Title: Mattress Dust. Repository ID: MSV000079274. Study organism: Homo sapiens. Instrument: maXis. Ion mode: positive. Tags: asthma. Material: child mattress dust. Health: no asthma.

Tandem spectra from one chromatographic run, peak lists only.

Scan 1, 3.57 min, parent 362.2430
362.2428 (100)

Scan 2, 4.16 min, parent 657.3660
657.3677 (100)

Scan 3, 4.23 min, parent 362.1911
361.2205 (100), 362.1933 (74)

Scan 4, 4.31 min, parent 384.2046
384.2030 (100)

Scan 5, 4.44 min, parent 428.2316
177.1129 (5), 425.7268 (7), 426.2255 (5), 428.2315 (100)

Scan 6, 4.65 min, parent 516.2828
133.0846 (11), 144.0753 (6), 166.0881 (5), 177.1110 (6), 513.2864 (8), 513.7859 (9), 514.2825 (7), 516.2833 (100)

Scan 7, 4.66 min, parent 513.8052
155.1007 (96), 177.1127 (100), 210.1133 (79)

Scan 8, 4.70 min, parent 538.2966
133.0868 (9), 166.0879 (4), 177.1103 (4), 535.2877 (5), 538.2968 (100)

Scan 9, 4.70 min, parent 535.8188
133.0862 (100), 144.0766 (86), 155.0952 (62), 166.0904 (63), 177.1119 (91)

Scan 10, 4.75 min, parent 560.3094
188.1012 (7), 391.1926 (4), 557.7981 (5), 560.3071 (100)

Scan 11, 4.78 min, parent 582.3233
133.0839 (7), 144.0739 (6), 579.3098 (7), 582.3204 (100)

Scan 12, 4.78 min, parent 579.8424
133.0847 (39), 144.0737 (32), 166.0887 (100), 177.1119 (42), 188.0976 (40)

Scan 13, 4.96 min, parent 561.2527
560.4016 (5), 561.2523 (100)

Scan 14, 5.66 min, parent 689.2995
689.2992 (100)

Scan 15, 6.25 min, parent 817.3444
240.2311 (8), 365.2752 (8), 817.3412 (100)

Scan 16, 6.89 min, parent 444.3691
99.0437 (19), 109.1024 (12), 121.1032 (8), 123.0740 (5), 153.0916 (5), 161.1332 (7), 167.1155 (6), 175.1493 (5), 181.1237 (5), 245.2250 (7), 263.2356 (19), 307.2636 (100), 308.2694 (21), 309.2655 (7), 323.2641 (9), 325.2767 (16), 326.2844 (7), 444.3672 (49)

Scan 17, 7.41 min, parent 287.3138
242.2803 (22), 287.3135 (100)

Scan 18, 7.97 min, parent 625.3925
166.0920 (3), 625.3924 (100)

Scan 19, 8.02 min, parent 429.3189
307.2666 (5), 308.2667 (5), 323.3146 (15), 429.3191 (100)

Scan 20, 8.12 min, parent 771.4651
121.0656 (5), 133.0850 (16), 144.0769 (9), 147.0814 (7), 165.0931 (8), 166.0894 (9), 175.0973 (7), 177.1115 (13), 188.1083 (9), 210.1195 (5), 225.1294 (7), 247.2065 (8), 291.2321 (8), 407.2054 (6), 495.2537 (7), 768.5112 (6), 769.4885 (13), 771.4598 (100)

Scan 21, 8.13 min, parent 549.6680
133.0850 (18), 177.1124 (7), 247.2046 (8), 283.1742 (11), 291.2329 (6), 363.1751 (5), 451.3635 (6), 473.3458 (100), 495.2613 (6)

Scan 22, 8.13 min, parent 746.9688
124.0785 (25), 131.0678 (25), 133.0841 (33), 144.0779 (100), 149.1012 (24), 165.0914 (33), 166.0897 (72), 177.1125 (67), 188.1008 (42), 196.0997 (23), 247.2070 (92), 248.2092 (47), 254.1471 (31), 291.2312 (32), 407.2058 (40), 451.2315 (46), 495.2574 (37)

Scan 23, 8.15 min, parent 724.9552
121.0642 (27), 133.0852 (100), 144.0755 (71), 155.0985 (33), 166.0906 (27), 177.1146 (33), 188.1024 (35), 209.1207 (34), 232.1344 (35), 247.2062 (71), 291.2325 (28), 407.2088 (47), 539.2837 (32)

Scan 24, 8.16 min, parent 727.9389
133.0857 (12), 166.0874 (16), 247.2070 (14), 291.2268 (8), 407.2073 (8), 451.2270 (9), 727.9354 (100)

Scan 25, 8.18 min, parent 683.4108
133.0856 (12), 177.1120 (10), 210.1179 (6), 225.1236 (5), 291.2355 (8), 407.2084 (5), 451.2306 (6), 495.2546 (8), 680.3936 (6), 680.4636 (11), 681.4158 (7), 681.4305 (8), 683.4064 (100)

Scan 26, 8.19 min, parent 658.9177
133.0861 (27), 144.0739 (52), 166.0861 (60), 177.1110 (62), 188.1026 (26), 247.2078 (44), 291.2357 (34), 363.1716 (31), 451.2254 (40), 495.2620 (38), 561.3960 (88), 562.3961 (100), 657.3199 (31)

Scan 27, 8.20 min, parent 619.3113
121.0642 (2), 133.0851 (1), 177.1114 (2), 499.3586 (8), 500.3743 (2), 617.3672 (18), 619.3098 (100)

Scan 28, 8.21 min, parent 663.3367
124.0811 (2), 133.0909 (3), 543.3843 (5), 544.3873 (3), 561.3770 (2), 563.4148 (4), 661.3949 (23), 663.3369 (100)

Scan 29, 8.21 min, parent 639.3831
121.0634 (4), 133.0890 (6), 144.0764 (4), 177.1118 (6), 247.2079 (6), 257.2454 (3), 291.2300 (4), 407.2057 (3), 495.2541 (3), 561.3992 (100), 562.4020 (33), 636.4337 (5), 637.4041 (4), 637.4460 (4), 639.3832 (41)

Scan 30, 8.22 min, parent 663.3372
133.0856 (1), 543.3865 (5), 544.3959 (2), 661.3940 (11), 663.3366 (100)

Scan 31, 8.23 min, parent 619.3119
133.0861 (5), 499.3658 (10), 539.3553 (4), 617.3697 (43), 619.3088 (100)

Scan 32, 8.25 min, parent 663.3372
133.0878 (4), 177.1119 (3), 543.3840 (6), 661.3995 (10), 663.3384 (100)

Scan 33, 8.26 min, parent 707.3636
606.4234 (2), 607.4176 (5), 608.4338 (3), 705.4235 (9), 707.3624 (100)

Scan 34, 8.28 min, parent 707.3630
705.4272 (11), 707.3633 (100)

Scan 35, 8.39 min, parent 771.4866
771.4871 (100)

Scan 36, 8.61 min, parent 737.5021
737.3902 (1), 737.5013 (100)

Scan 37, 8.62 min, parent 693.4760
177.1111 (1), 693.4766 (100)

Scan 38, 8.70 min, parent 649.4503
133.0864 (2), 165.0867 (2), 305.2450 (3), 491.2936 (2), 649.4482 (100)

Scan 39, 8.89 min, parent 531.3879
531.3859 (100)

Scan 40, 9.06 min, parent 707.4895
707.4907 (100)
